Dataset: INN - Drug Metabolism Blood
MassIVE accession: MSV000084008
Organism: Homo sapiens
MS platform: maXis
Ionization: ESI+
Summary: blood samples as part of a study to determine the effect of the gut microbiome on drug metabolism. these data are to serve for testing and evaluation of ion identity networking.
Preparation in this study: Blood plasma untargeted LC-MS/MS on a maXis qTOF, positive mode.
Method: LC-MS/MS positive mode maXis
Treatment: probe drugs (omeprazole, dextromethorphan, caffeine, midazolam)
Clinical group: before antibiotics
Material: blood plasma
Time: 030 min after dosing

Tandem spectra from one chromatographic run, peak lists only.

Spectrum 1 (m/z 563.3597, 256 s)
563.3572 / 100; 205.1446 / 21; 133.0875 / 18; 527.3141 / 14; 161.1192 / 12
494.6701 / 11; 404.2309 / 10; 406.2533 / 10; 252.1698 / 10; 461.8247 / 10
265.2758 / 10; 499.7704 / 10; 238.1546 / 9; 192.1320 / 9; 447.2592 / 9
154.9345 / 8; 253.0330 / 8; 415.2107 / 8

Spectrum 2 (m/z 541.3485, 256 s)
541.3455 / 100; 147.0964 / 18; 87.0447 / 17; 441.7741 / 12; 103.0566 / 11
165.1008 / 11; 349.1761 / 11; 216.1487 / 11; 538.8270 / 11; 101.0953 / 11
249.1669 / 11; 501.1016 / 11; 369.1506 / 10; 374.7144 / 10; 442.7339 / 10
487.3851 / 10; 89.0601 / 10; 147.1154 / 9

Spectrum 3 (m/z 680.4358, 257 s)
680.4337 / 100; 109.0753 / 9; 678.4742 / 8; 89.0609 / 8; 475.3635 / 7
87.0806 / 7; 115.0687 / 7; 677.4351 / 7; 347.1287 / 6; 648.1960 / 6
270.7796 / 6; 467.6934 / 6; 131.0999 / 6; 568.2903 / 6; 90.9741 / 5
177.1069 / 5; 197.0490 / 5; 302.9456 / 5

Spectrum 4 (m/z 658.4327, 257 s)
658.4291 / 100; 616.1744 / 26; 89.0552 / 18; 623.3788 / 17; 656.8130 / 15
617.1600 / 15; 497.5942 / 14; 618.3652 / 14; 241.0817 / 14; 500.7223 / 14
632.3607 / 14; 655.8959 / 14; 563.8143 / 13; 220.1573 / 13; 273.7962 / 13
133.0891 / 13; 625.3198 / 12; 466.1217 / 12

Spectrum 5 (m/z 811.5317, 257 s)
811.5387 / 100; 184.0758 / 19; 807.1494 / 15; 797.8181 / 13; 809.5526 / 12
787.9984 / 12; 808.5533 / 11; 791.2249 / 11; 129.0988 / 10; 261.1671 / 10
806.4227 / 10; 742.0945 / 9; 449.2542 / 9; 579.0972 / 9; 716.4424 / 9
807.5793 / 8; 752.9689 / 8; 357.0550 / 8

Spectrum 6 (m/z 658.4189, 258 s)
658.4094 / 100; 147.1027 / 25; 616.1829 / 18; 89.0570 / 15; 103.0753 / 15
622.4065 / 13; 575.1354 / 12; 117.0542 / 10; 129.0887 / 10; 617.1754 / 10
83.0221 / 10; 213.0650 / 10; 620.0829 / 9; 565.3345 / 9; 615.1819 / 9
449.7467 / 9; 538.7729 / 8; 636.7195 / 8

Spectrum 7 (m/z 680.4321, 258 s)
680.4291 / 100; 259.0837 / 10; 288.1559 / 10; 573.7371 / 8; 175.0982 / 8
375.9221 / 8; 89.0598 / 8; 631.8116 / 8; 578.9960 / 7; 589.6392 / 7
630.2303 / 7; 596.7139 / 7; 596.7949 / 7; 231.9751 / 7; 678.4237 / 7
292.1069 / 7; 279.0481 / 6; 546.8182 / 6

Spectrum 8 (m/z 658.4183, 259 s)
658.4211 / 100; 614.1818 / 15; 617.1793 / 13; 131.1085 / 8; 147.0993 / 8
473.2939 / 7; 413.7230 / 7; 545.6655 / 7; 89.0608 / 6; 447.7970 / 6
361.2191 / 6; 616.1646 / 6; 265.1151 / 6; 346.0054 / 6; 655.4252 / 6
307.2079 / 6; 323.1516 / 6; 154.1118 / 5

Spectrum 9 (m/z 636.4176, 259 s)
542.3481 / 100; 341.2393 / 91; 539.3328 / 91; 634.5593 / 91; 87.0835 / 89
600.3728 / 86; 83.0223 / 75; 131.0696 / 75; 421.2384 / 68; 574.7194 / 68
192.1118 / 62; 277.2015 / 61; 634.4399 / 61; 534.8268 / 59; 103.0750 / 57
194.1220 / 54; 89.0474 / 52; 575.8073 / 52

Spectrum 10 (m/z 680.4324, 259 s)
680.4340 / 100; 371.0957 / 11; 420.2308 / 11; 336.9706 / 11; 656.6068 / 10
147.0797 / 9; 140.0947 / 8; 165.0847 / 8; 169.0213 / 8; 677.4170 / 7
658.1885 / 7; 247.1570 / 7; 364.2230 / 7; 454.7755 / 7; 632.6446 / 7
660.8911 / 7; 347.2448 / 6; 496.9472 / 6

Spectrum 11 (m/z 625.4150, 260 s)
622.0291 / 100; 623.0334 / 19; 540.0079 / 10; 477.9887 / 6; 413.9832 / 4
622.3952 / 4; 415.9739 / 3; 475.9956 / 3; 248.9246 / 3; 393.9745 / 3
455.9850 / 3; 449.2954 / 2; 89.0596 / 2; 331.9539 / 2; 351.9571 / 2
405.2583 / 2; 623.3818 / 2

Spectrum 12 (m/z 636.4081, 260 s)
636.4058 / 100; 337.2404 / 6; 103.0755 / 6; 321.2370 / 6; 242.1622 / 5
191.1282 / 5; 147.1080 / 4; 625.9294 / 4; 87.0441 / 4; 289.1558 / 4
308.2224 / 4; 209.1429 / 4; 634.5135 / 4; 524.0753 / 4; 184.8824 / 4
308.9021 / 4; 324.7184 / 4; 575.6234 / 4

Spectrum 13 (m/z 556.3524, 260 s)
556.3531 / 100; 103.0756 / 12; 181.7870 / 10; 554.3356 / 9; 399.2597 / 9
537.2536 / 8; 127.0756 / 7; 169.1137 / 7; 428.9331 / 7; 409.3962 / 7
500.3661 / 7; 205.1446 / 7; 520.8400 / 7; 538.3152 / 6; 321.2398 / 6
142.9377 / 6; 202.1139 / 6; 335.2230 / 6

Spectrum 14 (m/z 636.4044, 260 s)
636.4056 / 100; 133.0920 / 8; 538.5784 / 7; 147.0993 / 7; 266.1846 / 6
118.0926 / 5; 273.1174 / 5; 491.8802 / 5; 579.2438 / 5; 191.1272 / 5
201.1187 / 5; 102.1002 / 4; 373.2161 / 4; 459.1855 / 4; 609.8572 / 4
159.1087 / 4; 510.9605 / 4; 131.1093 / 4

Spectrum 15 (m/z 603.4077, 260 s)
600.3746 / 100; 600.8670 / 40; 89.0608 / 32; 133.0893 / 21; 165.1104 / 18
271.1601 / 16; 131.0686 / 16; 203.1358 / 15; 563.8577 / 15; 296.0242 / 13
187.1154 / 13; 438.1273 / 13; 346.8500 / 12; 569.5108 / 12; 498.8257 / 12
231.0462 / 11; 328.1481 / 11; 489.2793 / 11

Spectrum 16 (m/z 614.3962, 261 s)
614.3953 / 100; 103.0784 / 16; 161.1146 / 14; 462.2069 / 10; 480.2091 / 9
376.2401 / 9; 194.0806 / 8; 89.0591 / 8; 579.3734 / 7; 557.1459 / 7
558.8857 / 6; 263.1544 / 6; 129.0918 / 6; 494.1924 / 6; 588.7189 / 6
423.4043 / 6; 477.1967 / 6; 531.3135 / 6

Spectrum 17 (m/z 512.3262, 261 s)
512.3260 / 100; 510.6615 / 14; 89.0597 / 13; 411.6863 / 12; 312.8650 / 11
327.1584 / 11; 510.3098 / 11; 288.9200 / 11; 191.1268 / 10; 509.3384 / 10
509.9865 / 10; 159.1382 / 9; 203.0650 / 9; 205.8487 / 9; 393.1353 / 9
426.7859 / 9; 137.1347 / 9; 268.9623 / 9

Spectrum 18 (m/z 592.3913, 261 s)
191.1296 / 100; 521.6280 / 72; 557.8049 / 71; 573.6837 / 69; 89.0573 / 68
230.1266 / 68; 209.8887 / 66; 223.1401 / 63; 115.0764 / 62; 319.2088 / 58
353.2363 / 57; 117.0861 / 55; 238.1511 / 55; 589.3845 / 54; 590.6028 / 54
103.0748 / 52; 436.7539 / 52; 452.9200 / 52

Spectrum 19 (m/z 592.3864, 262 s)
133.0854 / 100; 145.0934 / 85; 215.0530 / 83; 540.3502 / 81; 289.1607 / 78
115.1117 / 75; 121.0394 / 68; 171.1183 / 66; 297.2390 / 66; 411.8316 / 66
272.2126 / 63; 128.9538 / 61; 496.9662 / 61; 249.1681 / 59; 298.0423 / 58
571.2925 / 58; 590.1825 / 58; 216.0933 / 56

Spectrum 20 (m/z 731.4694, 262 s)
731.4662 / 100; 184.0718 / 23; 729.9653 / 18; 395.2818 / 17; 239.1401 / 16
191.1377 / 15; 459.2449 / 13; 725.9456 / 12; 465.3053 / 12; 651.3989 / 12
728.4673 / 12; 236.9508 / 11; 508.0515 / 11; 701.2989 / 11; 505.8927 / 11
694.9171 / 11; 120.0780 / 10; 668.9754 / 10

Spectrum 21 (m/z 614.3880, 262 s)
614.3904 / 100; 89.0576 / 30; 557.1670 / 15; 115.1116 / 14; 516.8979 / 14
572.1467 / 14; 117.0909 / 14; 285.1760 / 13; 177.1160 / 13; 571.0374 / 13
298.9525 / 12; 228.2258 / 11; 432.8683 / 11; 197.0636 / 10; 502.2678 / 10
448.6648 / 10; 354.7039 / 10; 528.9874 / 10

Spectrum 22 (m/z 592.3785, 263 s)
592.3832 / 100; 189.1506 / 20; 193.1329 / 15; 258.1533 / 14; 473.1965 / 14
462.0652 / 12; 147.1032 / 12; 589.6974 / 12; 375.9328 / 12; 590.4487 / 12
115.9663 / 11; 238.1534 / 11; 468.2465 / 11; 267.1141 / 11; 336.2636 / 11
453.3073 / 11; 489.1747 / 11; 503.3187 / 11

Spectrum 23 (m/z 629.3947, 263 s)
629.3962 / 100; 87.0421 / 13; 87.0608 / 9; 213.1192 / 9; 89.0560 / 8
445.1959 / 8; 609.3490 / 8; 626.8939 / 7; 235.2179 / 7; 627.3875 / 7
143.1127 / 6; 489.2688 / 6; 602.8463 / 6; 169.0828 / 6; 191.1288 / 6
343.1531 / 6; 471.0378 / 5; 87.0810 / 5

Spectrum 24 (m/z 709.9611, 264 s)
709.9568 / 100; 702.4053 / 18; 131.1091 / 12; 134.0913 / 12; 121.0639 / 11
203.1746 / 10; 583.9175 / 10; 673.8065 / 9; 573.3925 / 8; 581.5762 / 8
147.1047 / 8; 393.2245 / 8; 650.9301 / 8; 706.9890 / 7; 666.9603 / 7
707.4393 / 7; 614.8785 / 7; 498.4685 / 7

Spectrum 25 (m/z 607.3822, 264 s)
607.3843 / 100; 220.1519 / 11; 147.1059 / 10; 342.9176 / 9; 383.2584 / 8
87.0651 / 8; 533.7529 / 8; 197.1483 / 8; 300.1179 / 8; 184.0715 / 7
321.2794 / 7; 594.0167 / 7; 179.0911 / 7; 320.2058 / 7; 349.0136 / 6
537.0399 / 6; 584.3629 / 6; 477.6888 / 6

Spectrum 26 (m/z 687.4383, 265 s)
687.4398 / 100; 651.9183 / 11; 684.9427 / 10; 356.2176 / 9; 597.9570 / 9
263.1877 / 9; 193.1578 / 8; 479.2043 / 8; 625.3749 / 6; 129.0918 / 6
247.1025 / 6; 449.2596 / 6; 684.4157 / 6; 299.1822 / 6; 621.6862 / 6
661.9034 / 6; 547.4002 / 6; 569.2096 / 6

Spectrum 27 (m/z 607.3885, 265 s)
607.3823 / 100; 333.0900 / 9; 521.9052 / 8; 115.0785 / 8; 191.1267 / 8
567.7847 / 7; 88.0833 / 7; 177.1121 / 7; 318.2036 / 7; 341.1556 / 7
101.0606 / 6; 184.8916 / 6; 547.1674 / 6; 586.3130 / 6; 161.1184 / 6
208.1453 / 6; 490.2216 / 6; 133.0851 / 5

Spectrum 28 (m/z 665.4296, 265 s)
665.4274 / 100; 622.0217 / 15; 318.2193 / 12; 101.0625 / 12; 162.1310 / 12
205.1367 / 11; 103.0723 / 10; 526.6603 / 9; 553.7307 / 9; 629.8954 / 9
238.1591 / 8; 426.2124 / 8; 662.9489 / 8; 175.1288 / 8; 363.2075 / 7
528.9501 / 7; 606.7532 / 7; 406.8319 / 7

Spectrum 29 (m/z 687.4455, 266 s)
687.4364 / 100; 684.9578 / 16; 103.0756 / 14; 181.1315 / 11; 578.8176 / 9
115.0750 / 9; 175.1392 / 9; 459.2525 / 8; 577.1730 / 8; 415.0073 / 7
618.8492 / 7; 607.8915 / 7; 621.5729 / 7; 643.1226 / 7; 343.0786 / 6
667.3951 / 6; 492.8934 / 6; 525.3318 / 6

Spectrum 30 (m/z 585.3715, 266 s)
585.3720 / 100; 583.2565 / 31; 297.1255 / 21; 147.1020 / 18; 101.0608 / 15
145.1219 / 12; 534.8806 / 9; 223.1439 / 9; 299.1392 / 9; 206.1297 / 8
313.1261 / 7; 493.0460 / 7; 523.1381 / 7; 575.9085 / 7; 204.9872 / 6
536.2037 / 6; 566.2271 / 6; 185.7734 / 6
